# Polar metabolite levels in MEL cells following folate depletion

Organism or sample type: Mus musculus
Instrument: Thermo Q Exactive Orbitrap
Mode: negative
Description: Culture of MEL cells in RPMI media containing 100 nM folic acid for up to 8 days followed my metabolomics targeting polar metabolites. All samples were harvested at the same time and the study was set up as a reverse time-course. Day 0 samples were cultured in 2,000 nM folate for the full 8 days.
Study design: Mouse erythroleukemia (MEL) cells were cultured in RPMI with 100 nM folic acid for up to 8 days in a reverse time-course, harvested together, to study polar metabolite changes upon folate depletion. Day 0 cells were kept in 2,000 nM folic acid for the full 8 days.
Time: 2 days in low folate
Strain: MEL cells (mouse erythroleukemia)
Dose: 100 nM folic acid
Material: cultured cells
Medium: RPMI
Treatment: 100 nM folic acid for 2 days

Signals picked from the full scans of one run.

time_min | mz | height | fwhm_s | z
19.45 | 936.021 | 5.5e4 | 7 | -
19.45 | 96.985 | 4.3e4 | 14 | -
19.45 | 137.025 | 3.3e4 | 12 | -
19.48 | 200.958 | 5.1e5 | 53 | -
19.48 | 673.772 | 2.4e5 | 11 | -
19.48 | 693.768 | 2.4e5 | 7 | -
19.48 | 587.800 | 2.2e5 | 9 | -
19.48 | 640.784 | 2.2e5 | 10 | -
19.48 | 134.986 | 2.1e5 | 19 | -
19.48 | 332.902 | 2.1e5 | 44 | -
19.48 | 567.804 | 1.8e5 | 10 | -
19.48 | 946.672 | 1.7e5 | 9 | -
19.48 | 746.750 | 1.4e5 | 9 | -
19.48 | 832.717 | 1.2e5 | 11 | -
19.48 | 865.378 | 1.1e5 | 6 | -
19.48 | 409.358 | 9.0e4 | 10 | -
19.48 | 808.064 | 7.6e4 | 7 | -
19.48 | 178.976 | 6.8e4 | 17 | -
19.50 | 628.775 | 5.2e5 | 10 | -
19.50 | 562.802 | 4.2e5 | 10 | -
19.50 | 840.707 | 3.8e5 | 9 | -
19.50 | 620.788 | 2.3e5 | 13 | -
19.50 | 734.740 | 2.2e5 | 9 | -
19.50 | 681.759 | 1.5e5 | 7 | -
19.50 | 648.771 | 1.1e5 | 7 | -
19.50 | 595.787 | 1.1e5 | 6 | -
19.50 | 807.719 | 7.3e4 | 6 | -
19.50 | 432.875 | 6.2e4 | 7 | -
19.50 | 160.965 | 5.6e4 | 22 | -
19.50 | 156.909 | 5.5e4 | 17 | -
19.50 | 818.719 | 4.7e4 | 9 | -
19.50 | 140.966 | 4.0e4 | 13 | -
19.53 | 383.858 | 2.4e5 | 7 | -
19.53 | 342.884 | 1.8e5 | 16 | -
19.53 | 856.681 | 1.8e5 | 6 | -
19.53 | 116.929 | 1.7e5 | 19 | -
19.53 | 500.827 | 1.3e5 | 9 | -
19.53 | 326.910 | 9.1e4 | 10 | -
19.53 | 392.882 | 8.5e4 | 9 | -
19.53 | 668.767 | 7.9e4 | 9 | -
19.53 | 962.645 | 7.1e4 | 6 | -
19.53 | 524.807 | 6.3e4 | 7 | -
19.53 | 180.958 | 3.4e4 | 7 | -
19.55 | 363.861 | 3.3e5 | 9 | -
19.55 | 284.899 | 2.5e5 | 13 | -
19.55 | 644.748 | 2.3e5 | 7 | -
19.55 | 750.716 | 2.0e5 | 6 | -
19.55 | 578.775 | 1.9e5 | 10 | -
19.55 | 293.900 | 9.7e4 | 10 | -
19.55 | 583.778 | 8.6e4 | 4 | -
19.55 | 388.869 | 7.0e4 | 9 | -
19.55 | 603.774 | 6.1e4 | 6 | -
19.55 | 204.907 | 6.1e4 | 12 | -
19.55 | 344.854 | 6.1e4 | 9 | -
19.55 | 198.955 | 5.0e4 | 13 | -
19.55 | 684.743 | 4.5e4 | 6 | -
19.57 | 472.810 | 4.5e5 | 9 | -
19.57 | 538.782 | 3.0e5 | 9 | -
19.57 | 129.020 | 2.7e5 | 87 | -
19.57 | 424.830 | 2.6e5 | 7 | -
19.57 | 222.924 | 1.9e5 | 13 | -
19.57 | 286.917 | 1.7e5 | 12 | -
19.57 | 371.848 | 1.3e5 | 6 | -
19.57 | 516.801 | 1.1e5 | 9 | -
19.57 | 766.690 | 1.0e5 | 6 | -
19.57 | 391.844 | 7.8e4 | 6 | -
19.57 | 322.897 | 6.3e4 | 9 | -
19.57 | 194.953 | 6.2e4 | 16 | -
19.60 | 178.935 | 5.0e5 | 13 | -
19.60 | 554.757 | 2.5e5 | 7 | -
19.60 | 288.897 | 2.5e5 | 13 | -
19.60 | 594.749 | 1.7e5 | 6 | -
19.60 | 660.722 | 1.5e5 | 7 | -
19.60 | 379.835 | 1.1e5 | 6 | -
19.60 | 348.876 | 5.3e4 | 9 | -
19.60 | 114.952 | 3.8e4 | 14 | -
19.62 | 84.009 | 5.9e5 | 33 | -
19.62 | 488.784 | 3.3e5 | 7 | -
19.62 | 570.731 | 2.6e5 | 7 | -
19.62 | 220.945 | 1.9e5 | 12 | -
19.62 | 450.789 | 1.7e5 | 7 | -
19.62 | 238.890 | 1.7e5 | 13 | -
19.62 | 187.935 | 1.6e5 | 12 | -
19.62 | 282.904 | 1.5e5 | 14 | -
19.62 | 166.055 | 1.2e5 | 45 | -
19.62 | 440.804 | 1.1e5 | 7 | -
19.62 | 532.774 | 1.0e5 | 9 | -
19.62 | 490.782 | 8.4e4 | 7 | -
19.62 | 198.963 | 6.4e4 | 19 | -
19.62 | 118.919 | 6.0e4 | 16 | -
19.62 | 278.882 | 6.0e4 | 13 | -
19.62 | 253.907 | 5.5e4 | 14 | -
19.62 | 388.854 | 5.5e4 | 6 | -
19.62 | 309.874 | 5.3e4 | 9 | -
19.62 | 410.836 | 4.7e4 | 7 | -
19.62 | 572.730 | 4.7e4 | 6 | -
19.62 | 404.843 | 4.1e4 | 9 | -
19.62 | 360.828 | 3.9e4 | 13 | -
19.62 | 173.010 | 3.6e4 | 9 | -
19.65 | 304.871 | 4.3e5 | 10 | -
